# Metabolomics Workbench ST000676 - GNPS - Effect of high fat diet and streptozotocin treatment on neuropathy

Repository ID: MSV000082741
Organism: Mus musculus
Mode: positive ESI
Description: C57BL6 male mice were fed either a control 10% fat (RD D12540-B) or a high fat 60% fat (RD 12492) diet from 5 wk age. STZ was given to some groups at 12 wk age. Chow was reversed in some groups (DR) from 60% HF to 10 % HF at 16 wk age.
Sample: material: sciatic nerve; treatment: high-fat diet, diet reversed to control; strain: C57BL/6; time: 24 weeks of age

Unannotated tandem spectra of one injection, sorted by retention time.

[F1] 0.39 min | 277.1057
{"ms2": [[112.8956, 391], [136.9386, 25], [277.1047, 999]]}

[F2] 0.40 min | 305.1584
{"ms2": [[96.9240, 67], [112.8957, 445], [114.8933, 291], [124.9194, 57], [136.9459, 66], [138.9377, 146], [140.9369, 445], [204.9670, 56], [206.9861, 98], [207.0147, 782], [207.0411, 173], [222.9389, 195], [222.9598, 72], [222.9870, 999], [223.0238, 163], [245.0745, 51], [287.1273, 254]]}

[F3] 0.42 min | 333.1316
{"ms2": [[136.9398, 999], [234.9172, 634], [333.1332, 541]]}

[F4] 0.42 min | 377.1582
{"ms2": [[112.8962, 32], [114.8927, 139], [136.9411, 29], [136.9745, 12], [138.9387, 9], [160.9036, 8], [180.9638, 7], [195.9788, 6], [234.9559, 9], [276.9024, 17], [278.9002, 84], [278.9523, 12], [279.0427, 8], [279.0986, 6], [294.8742, 140], [294.9312, 32], [332.9296, 6], [377.1587, 999]]}

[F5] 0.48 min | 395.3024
{"ms2": [[104.1068, 999], [112.8975, 22], [136.9385, 59], [138.9371, 28], [168.9528, 23], [198.9568, 46], [223.0279, 31], [227.1498, 58], [294.9350, 56], [296.9273, 117], [297.1067, 92], [297.1472, 47], [313.1393, 29], [335.1289, 23], [350.8977, 47], [360.2601, 26], [378.2653, 194], [395.3035, 304]]}

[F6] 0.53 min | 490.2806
{"ms2": [[104.1070, 999], [414.2177, 219], [416.2173, 71]]}

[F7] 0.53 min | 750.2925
{"ms2": [[364.1193, 999], [425.1364, 266], [750.2927, 213]]}

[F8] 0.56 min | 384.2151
{"ms2": [[59.0626, 149], [95.0851, 11], [253.0891, 9], [286.1065, 7], [288.9150, 31], [302.1504, 27], [303.2284, 5], [307.1861, 5], [326.1396, 11], [343.0453, 8], [349.0356, 5], [349.1978, 8], [349.2360, 11], [367.2215, 11], [367.2611, 31], [367.2823, 8], [367.3823, 22], [384.2153, 999]]}

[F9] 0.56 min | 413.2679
{"ms2": [[88.1126, 339], [294.1469, 7], [326.1666, 23], [338.1600, 37], [378.1841, 14], [378.2068, 33], [396.2282, 198], [413.2685, 999]]}

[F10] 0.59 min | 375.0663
{"ms2": [[60.0762, 233], [88.1115, 376], [112.8955, 585], [219.1788, 444], [277.0811, 999], [293.1850, 171], [302.1837, 696], [330.1584, 727]]}

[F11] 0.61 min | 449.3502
{"ms2": [[74.0973, 119], [302.1790, 5], [376.2600, 111], [432.2092, 5], [449.3490, 999]]}

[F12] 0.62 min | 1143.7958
{"ms2": [[376.2589, 525], [393.2858, 919], [751.5113, 268], [768.5383, 999], [1143.7936, 376]]}

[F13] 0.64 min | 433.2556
{"ms2": [[107.0869, 28], [119.0853, 357], [120.0887, 208], [135.0801, 154], [136.0835, 96], [281.1361, 48], [282.1439, 76], [398.2046, 21], [415.2105, 30], [416.2156, 999]]}

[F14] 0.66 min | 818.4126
{"ms2": [[119.0847, 80], [135.0769, 39], [281.1374, 31], [295.1330, 39], [387.1772, 243], [397.1928, 25], [404.2049, 188], [414.2102, 41], [415.2126, 999], [432.2347, 623], [633.5735, 93], [633.6141, 34], [818.4062, 400]]}

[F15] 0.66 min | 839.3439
{"ms2": [[425.1346, 288], [453.1675, 999], [463.3639, 594], [464.3673, 674], [839.3432, 220]]}

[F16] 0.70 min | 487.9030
{"ms2": [[58.0678, 29], [74.0977, 9], [140.1426, 72], [209.1517, 13], [263.7303, 34], [300.2769, 446], [300.7767, 13], [321.2765, 31], [347.2895, 20], [348.2760, 16], [348.2928, 18], [376.2594, 209], [460.4129, 326], [461.4203, 11], [487.9012, 999]]}

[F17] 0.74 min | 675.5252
{"ms2": [[140.1432, 12], [263.7186, 23], [300.2392, 12], [300.2771, 333], [348.2900, 26], [374.3124, 12], [376.2590, 120], [376.2786, 36], [437.1873, 19], [460.4093, 127], [460.4451, 25], [486.4235, 77], [487.4257, 21], [487.9036, 503], [488.3991, 31], [599.5528, 273], [599.5925, 23], [675.5333, 999]]}

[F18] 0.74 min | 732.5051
{"ms2": [[317.2899, 22], [318.2981, 999], [357.3214, 22], [357.3439, 27], [453.1694, 115], [454.1686, 158], [732.5130, 60]]}

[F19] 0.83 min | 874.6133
{"ms2": [[460.4120, 999], [689.6478, 139], [874.6198, 609]]}

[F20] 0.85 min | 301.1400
{"ms2": [[58.0674, 248], [59.0696, 23], [140.1430, 201], [141.1447, 79], [180.9776, 14], [209.1484, 65], [210.1528, 37], [235.1659, 82], [236.1715, 44], [240.2300, 99], [261.1826, 21], [262.1848, 16], [263.7349, 14], [264.2342, 75], [266.2227, 16], [275.1971, 32], [276.2003, 20], [301.1403, 999]]}

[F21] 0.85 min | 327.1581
{"ms2": [[98.9848, 130], [121.0285, 119], [133.0735, 74], [149.0577, 293], [152.0604, 119], [153.0694, 107], [174.9947, 85], [177.0524, 221], [177.0912, 103], [205.0869, 990], [215.0267, 145], [251.0009, 155], [281.1075, 69], [292.2419, 75], [309.1534, 230], [309.2765, 77], [310.2057, 82], [327.1562, 999]]}

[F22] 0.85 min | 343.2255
{"ms2": [[59.0622, 62], [88.1122, 27], [105.0341, 286], [163.0752, 999], [240.2274, 40], [241.0401, 29], [255.1265, 35], [256.1660, 30], [290.2543, 38], [301.1419, 45], [302.1447, 288], [308.2633, 72], [325.2159, 83], [326.1641, 357], [326.2702, 43], [326.2912, 47], [327.0735, 34], [343.2254, 922]]}

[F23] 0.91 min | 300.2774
{"ms2": [[58.0674, 201], [81.0722, 5], [133.0818, 5], [140.1429, 181], [141.1465, 6], [171.1237, 11], [179.1053, 6], [205.1166, 6], [209.1511, 74], [235.1676, 77], [259.1705, 8], [261.1813, 20], [263.7326, 57], [265.2157, 18], [275.1991, 38], [283.1752, 22], [283.2266, 11], [300.2787, 999]]}

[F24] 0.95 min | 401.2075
{"ms2": [[59.0626, 499], [88.1126, 130], [89.1148, 45], [207.0515, 14], [239.1407, 15], [240.1371, 28], [319.1158, 37], [339.0432, 14], [341.0798, 29], [341.0993, 48], [366.2756, 15], [383.2510, 19], [383.2758, 19], [383.3226, 27], [383.3398, 26], [384.1869, 31], [384.2964, 51], [401.2075, 999]]}

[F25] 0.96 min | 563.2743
{"ms2": [[59.0631, 74], [501.1683, 10], [503.2686, 10], [505.1861, 48], [527.3389, 24], [527.3819, 49], [563.2751, 999]]}

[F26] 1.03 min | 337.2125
{"ms2": [[57.0738, 23], [59.0627, 731], [145.0636, 18], [197.1283, 16], [201.0506, 25], [216.9501, 30], [254.0629, 19], [254.1304, 19], [279.0885, 85], [281.1627, 15], [319.2639, 21], [337.2131, 999]]}

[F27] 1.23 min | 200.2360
{"ms2": [[54.9868, 81], [71.9528, 32], [98.9756, 999], [140.0011, 168], [158.9941, 67], [159.0305, 128], [200.2369, 810]]}

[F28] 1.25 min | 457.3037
{"ms2": [[59.0631, 192], [71.0628, 21], [88.1114, 21], [158.0778, 6], [180.9825, 19], [215.0970, 11], [229.1190, 33], [229.1304, 7], [230.2462, 11], [337.2118, 9], [337.2267, 9], [399.2264, 10], [399.2513, 67], [399.2694, 24], [399.3324, 19], [440.2833, 50], [457.3037, 999]]}

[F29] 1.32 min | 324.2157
{"ms2": [[95.0802, 70], [113.0618, 42], [115.0712, 28], [131.0702, 30], [145.1050, 47], [149.0227, 331], [163.1033, 42], [164.1065, 38], [203.1060, 37], [205.0873, 173], [233.1684, 30], [279.1638, 321], [289.1645, 78], [306.2408, 91], [307.1950, 34], [307.2220, 69], [307.2635, 191], [324.2113, 999]]}

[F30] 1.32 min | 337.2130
{"ms2": [[59.0622, 999], [135.0741, 21], [187.1065, 27], [215.1429, 70], [254.1471, 29], [255.1384, 50], [266.1895, 25], [279.0942, 58], [296.2425, 27], [337.2114, 900]]}

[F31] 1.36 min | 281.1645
{"ms2": [[93.0351, 22], [121.0281, 37], [122.0330, 39], [123.0318, 42], [123.1133, 20], [149.0237, 524], [150.0266, 762], [151.0278, 999], [163.1091, 27], [198.1230, 20], [205.0847, 35], [206.0872, 63], [207.0922, 221], [263.2403, 53], [281.1636, 415]]}

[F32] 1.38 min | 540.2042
{"ms2": [[179.9869, 9], [343.1832, 25], [343.1982, 25], [479.1821, 416], [497.2174, 60], [499.2290, 45], [540.2057, 999]]}

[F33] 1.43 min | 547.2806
{"ms2": [[59.0626, 90], [89.0612, 14], [133.0853, 27], [177.1124, 13], [184.0730, 345], [185.0764, 76], [247.2058, 19], [248.2077, 19], [291.2323, 26], [292.2361, 44], [336.2654, 27], [403.2358, 42], [404.2342, 67], [486.2126, 21], [529.3374, 18], [529.3641, 39], [530.3752, 403], [547.2834, 999]]}

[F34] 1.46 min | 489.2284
{"ms2": [[59.0620, 90], [105.0683, 325], [119.0499, 12], [149.0641, 13], [209.1251, 92], [211.0634, 62], [249.1158, 193], [357.2913, 20], [363.3019, 41], [369.1718, 158], [392.3521, 168], [409.3604, 22], [471.2976, 69], [472.3307, 23], [489.2216, 999]]}

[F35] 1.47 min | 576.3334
{"ms2": [[88.1112, 175], [149.0167, 46], [184.0740, 41], [279.1482, 50], [298.2827, 39], [298.3339, 39], [313.2918, 93], [455.1844, 285], [459.2581, 160], [479.1829, 49], [479.3912, 352], [496.4182, 354], [496.4372, 67], [516.2309, 261], [518.3060, 51], [518.3334, 205], [533.2391, 104], [576.3306, 999]]}

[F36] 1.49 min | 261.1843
{"ms2": [[83.0840, 33], [93.0335, 28], [98.9750, 193], [99.9788, 63], [107.0496, 49], [121.0284, 273], [135.0787, 91], [145.0633, 29], [147.0872, 35], [149.0591, 416], [160.0307, 43], [191.1022, 61], [203.1490, 62], [205.1249, 52], [219.9144, 29], [243.1675, 45], [244.1717, 53], [261.1848, 999]]}

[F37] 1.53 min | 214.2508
{"ms2": [[57.0739, 51], [59.0663, 12], [71.0882, 54], [84.0799, 14], [85.1046, 37], [113.0344, 60], [113.9546, 12], [127.0841, 26], [131.0835, 17], [154.9814, 50], [155.0782, 9], [155.0875, 42], [172.9903, 74], [185.1062, 21], [197.1286, 117], [197.1373, 29], [198.1265, 21], [214.2519, 999]]}

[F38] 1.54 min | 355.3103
{"ms2": [[59.0591, 22], [149.0218, 96], [152.9183, 15], [153.1138, 15], [177.1279, 59], [186.1158, 38], [191.1032, 22], [199.0693, 23], [205.0774, 17], [273.1736, 20], [282.2395, 27], [309.1522, 146], [337.2423, 37], [337.3110, 22], [337.3330, 29], [338.2780, 37], [338.3347, 55], [355.3134, 999]]}

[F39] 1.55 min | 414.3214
{"ms2": [[57.0721, 22], [88.1122, 46], [89.0579, 25], [102.1254, 27], [121.0623, 128], [133.0851, 67], [147.0783, 27], [165.0892, 131], [177.1152, 36], [209.1184, 21], [247.2033, 29], [271.1553, 702], [291.2310, 51], [379.3058, 46], [397.2951, 999]]}

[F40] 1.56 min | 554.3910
{"ms2": [[184.0728, 115], [478.3297, 57], [496.3406, 999], [554.3923, 167]]}

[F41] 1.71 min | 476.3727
{"ms2": [[59.0647, 6], [85.0281, 13], [313.2696, 33], [333.2111, 10], [363.1667, 7], [364.1758, 5], [375.1731, 5], [415.2284, 36], [433.2319, 167], [441.3275, 7], [459.2789, 7], [459.2879, 8], [476.3724, 999]]}

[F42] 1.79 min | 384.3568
{"ms2": [[59.0626, 90], [81.0728, 26], [109.0987, 27], [151.1470, 33], [165.0939, 37], [191.1790, 35], [227.1227, 29], [288.9302, 27], [302.1424, 166], [309.2755, 76], [331.2976, 57], [331.3106, 26], [343.1958, 999], [349.2998, 50], [349.3161, 42], [367.2686, 80], [367.3170, 109], [367.3561, 37]]}

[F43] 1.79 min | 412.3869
{"ms2": [[59.0628, 999], [100.1149, 378], [102.1267, 210], [102.1341, 76], [135.0833, 220], [234.1528, 231], [246.2377, 237], [352.1827, 284], [377.2433, 220], [377.3003, 661], [395.0920, 150], [395.2239, 150], [395.3092, 150], [395.3256, 602], [395.3558, 150]]}

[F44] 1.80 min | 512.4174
{"ms2": [[86.0974, 26], [89.0604, 29], [124.9987, 54], [184.0723, 999], [185.0762, 410], [186.0779, 271], [327.1999, 63], [369.2891, 31], [494.3471, 93], [495.3943, 177]]}

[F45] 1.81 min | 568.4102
{"ms2": [[184.0723, 337], [492.3477, 29], [507.2249, 20], [510.3550, 999], [568.4097, 197]]}

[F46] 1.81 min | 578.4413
{"ms2": [[252.2678, 61], [264.2680, 35], [265.2496, 21], [282.2791, 999], [300.2901, 680], [301.1437, 21], [401.1824, 22], [457.2032, 680], [517.1620, 29], [518.2576, 613], [519.3063, 23], [578.4430, 972]]}

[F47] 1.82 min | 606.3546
{"ms2": [[147.0485, 68], [184.0727, 92], [191.0719, 49], [282.2777, 56], [301.1391, 38], [311.2940, 157], [321.2146, 68], [328.3137, 63], [409.2222, 96], [457.2009, 231], [503.2092, 104], [518.2560, 234], [524.2680, 91], [532.3627, 48], [546.2514, 824], [548.3307, 37], [548.3738, 285], [606.3539, 999]]}

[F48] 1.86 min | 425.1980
{"ms2": [[59.0640, 25], [133.0882, 29], [155.0087, 99], [156.0086, 41], [254.2614, 22], [279.1623, 18], [305.2175, 19], [322.3002, 43], [322.3245, 48], [343.1889, 41], [365.1685, 47], [365.1940, 34], [407.2617, 22], [407.3523, 83], [408.2592, 264], [408.2824, 36], [408.3494, 108], [425.1963, 999]]}

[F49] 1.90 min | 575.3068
{"ms2": [[59.0622, 103], [149.0239, 129], [150.0251, 56], [205.0868, 102], [206.0892, 48], [279.1608, 211], [280.1625, 320], [297.2399, 34], [558.3187, 8], [573.4933, 16], [575.3118, 999]]}

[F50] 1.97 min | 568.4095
{"ms2": [[104.1070, 21], [184.0725, 109], [492.3451, 71], [510.3555, 999], [568.4100, 147]]}

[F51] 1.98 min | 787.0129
{"ms2": [[473.2622, 189], [532.3348, 999], [533.3441, 29], [787.0087, 218]]}

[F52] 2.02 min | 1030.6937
{"ms2": [[104.1096, 5], [492.3489, 8], [510.3561, 51], [524.3666, 8], [532.3386, 33], [533.3422, 6], [776.0115, 8], [938.5691, 5], [1019.7112, 151], [1020.7029, 17], [1027.3910, 7], [1030.6930, 999]]}

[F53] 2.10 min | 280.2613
{"ms2": [[121.0283, 46], [122.0316, 37], [149.0231, 995], [150.0264, 999], [205.0857, 64], [206.0891, 185], [280.2646, 38]]}

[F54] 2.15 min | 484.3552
{"ms2": [[88.1120, 160], [133.0897, 18], [183.0432, 30], [283.1771, 19], [284.1778, 18], [285.1827, 21], [341.3079, 37], [401.2641, 16], [402.2707, 42], [423.2894, 20], [424.2511, 16], [431.3938, 17], [449.3057, 58], [449.3711, 21], [449.4065, 17], [467.3164, 28], [467.3741, 29], [484.3564, 999]]}

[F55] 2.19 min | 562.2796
{"ms2": [[161.9625, 42], [284.2952, 24], [441.2088, 825], [459.2156, 28], [501.1740, 28], [502.2621, 999], [503.2569, 71], [562.2857, 348]]}

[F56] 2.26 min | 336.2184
{"ms2": [[163.1074, 48], [295.1960, 999], [295.2325, 29], [298.3231, 22], [313.2044, 36], [318.2855, 34], [319.2843, 83]]}

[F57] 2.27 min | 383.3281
{"ms2": [[81.0719, 18], [104.9926, 34], [135.0796, 44], [157.1024, 11], [163.1078, 18], [169.0366, 14], [175.1049, 14], [261.1741, 38], [271.1467, 20], [301.1418, 398], [301.2111, 175], [322.3109, 79], [323.2993, 16], [327.2016, 13], [327.2195, 22], [365.3433, 35], [366.2329, 13], [383.3316, 999]]}

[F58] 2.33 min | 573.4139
{"ms2": [[146.9777, 24], [146.9889, 16], [177.1638, 21], [243.2836, 25], [261.0469, 19], [261.0982, 26], [295.1277, 103], [295.1635, 21], [301.1455, 56], [384.1495, 16], [453.1848, 539], [453.2128, 28], [513.1485, 45], [513.2412, 64], [514.2854, 70], [514.3242, 27], [554.3586, 38], [573.4183, 999]]}

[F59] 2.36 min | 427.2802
{"ms2": [[324.3269, 999], [392.3582, 24], [392.3756, 22], [409.3681, 22], [427.2858, 607]]}

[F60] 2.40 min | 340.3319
{"ms2": [[59.0639, 257], [123.1173, 49], [137.1273, 46], [145.0965, 35], [266.2783, 79], [267.2062, 48], [282.2832, 999], [294.2757, 67], [298.3173, 50], [305.1805, 85], [305.2426, 68], [313.3322, 103], [322.1909, 70], [322.2137, 87], [322.3278, 175], [323.2051, 70], [323.2881, 140], [323.3059, 157]]}

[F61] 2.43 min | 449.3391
{"ms2": [[59.0636, 950], [171.1477, 394], [309.1800, 227], [389.2318, 999], [391.3693, 850], [405.3756, 260], [431.2587, 268], [432.3586, 89]]}

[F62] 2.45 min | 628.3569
{"ms2": [[133.0824, 105], [268.2986, 270], [415.2595, 121], [465.2307, 101], [487.2642, 97], [487.2833, 283], [516.2777, 108], [518.2769, 441], [544.3403, 489], [546.3575, 999], [568.3355, 115], [574.3559, 140], [587.5197, 106], [592.3530, 128], [610.3611, 111], [611.4567, 164], [611.4795, 300], [626.2214, 93]]}

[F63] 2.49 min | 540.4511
{"ms2": [[89.0591, 35], [133.0832, 26], [177.1142, 61], [241.2536, 15], [283.1692, 16], [322.2153, 13], [327.1974, 170], [329.3067, 13], [335.2217, 26], [373.3378, 18], [390.3430, 19], [480.1967, 39], [480.2322, 50], [482.3186, 82], [502.4640, 137], [523.4155, 163], [523.4475, 44], [540.4489, 999]]}

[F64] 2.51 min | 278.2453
{"ms2": [[57.0739, 25], [57.0870, 13], [97.0666, 21], [98.9740, 85], [107.0708, 20], [121.0248, 14], [123.0925, 14], [149.0220, 574], [158.0126, 196], [204.1473, 12], [205.0875, 141], [218.0285, 13], [218.0587, 19], [236.1945, 13], [243.1206, 81], [243.1759, 14], [261.2394, 77], [278.2450, 999]]}

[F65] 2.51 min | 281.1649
{"ms2": [[121.0298, 42], [122.0302, 23], [123.0303, 36], [149.0230, 569], [150.0262, 927], [151.0278, 999], [205.0831, 48], [206.0907, 89], [207.0916, 196], [263.2324, 24], [281.1676, 287]]}

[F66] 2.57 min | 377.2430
{"ms2": [[59.0637, 10], [121.1045, 15], [135.0851, 6], [217.0517, 30], [235.0654, 8], [256.9631, 211], [261.0406, 30], [317.0052, 43], [320.1694, 19], [334.1655, 15], [336.1891, 108], [342.3202, 37], [360.2790, 10], [377.2451, 999]]}

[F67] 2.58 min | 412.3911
{"ms2": [[59.0628, 232], [88.1133, 8], [100.1077, 6], [102.1274, 6], [115.0718, 7], [300.3204, 7], [353.2674, 16], [354.3416, 28], [371.2213, 139], [376.3246, 8], [377.3370, 33], [395.2547, 46], [395.2827, 13], [395.3134, 17], [395.3355, 38], [412.3899, 999]]}

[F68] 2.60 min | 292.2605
{"ms2": [[79.0543, 11], [107.0748, 19], [111.0790, 13], [125.0988, 7], [190.1353, 25], [257.1722, 20], [275.2573, 51], [292.2623, 999]]}

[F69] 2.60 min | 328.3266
{"ms2": [[56.0554, 23], [59.0626, 255], [95.0881, 39], [98.9864, 24], [109.1020, 26], [121.1009, 30], [257.1971, 49], [270.2762, 47], [280.3000, 51], [292.3042, 90], [293.1845, 43], [293.2885, 23], [310.3088, 999], [310.3403, 23], [310.3556, 30], [311.2190, 27], [311.2954, 312], [328.3281, 714]]}

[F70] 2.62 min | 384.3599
{"ms2": [[59.0628, 489], [88.1126, 114], [95.0817, 101], [107.0470, 99], [244.1939, 108], [288.9296, 118], [296.3032, 268], [301.1409, 285], [302.1441, 999], [310.3144, 122], [331.3084, 126], [349.3194, 220], [366.3445, 99], [366.3634, 99], [366.3904, 99], [367.3006, 100], [367.3209, 595], [367.3611, 358]]}

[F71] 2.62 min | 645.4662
{"ms2": [[85.1063, 5], [89.0655, 15], [133.0923, 38], [177.1089, 33], [177.1146, 14], [376.3210, 116], [585.1692, 26], [585.2067, 26], [585.2589, 53], [601.1934, 13], [603.6044, 40], [628.4886, 54], [636.9539, 62], [645.4686, 999]]}

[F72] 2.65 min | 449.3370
{"ms2": [[59.0622, 388], [71.0602, 8], [88.1119, 19], [165.0872, 13], [171.1217, 57], [348.2324, 37], [389.2487, 20], [414.3510, 27], [431.2206, 14], [449.3360, 999]]}

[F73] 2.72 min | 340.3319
{"ms2": [[59.0629, 999], [69.0682, 48], [93.0698, 74], [98.9785, 57], [109.1026, 60], [134.1044, 44], [158.9943, 48], [159.1118, 97], [266.2654, 94], [280.2967, 96], [282.2911, 64], [322.2704, 103], [322.3020, 52], [322.3147, 69], [322.3452, 830], [322.3635, 300], [323.2212, 34], [323.2866, 964]]}

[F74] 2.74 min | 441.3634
{"ms2": [[59.0636, 336], [88.1146, 999], [311.1893, 158], [321.2067, 462], [322.1994, 121], [381.2203, 131], [381.2845, 44], [381.3561, 44], [383.3100, 893], [388.3762, 132], [423.3090, 184], [424.3784, 185], [441.3575, 827]]}
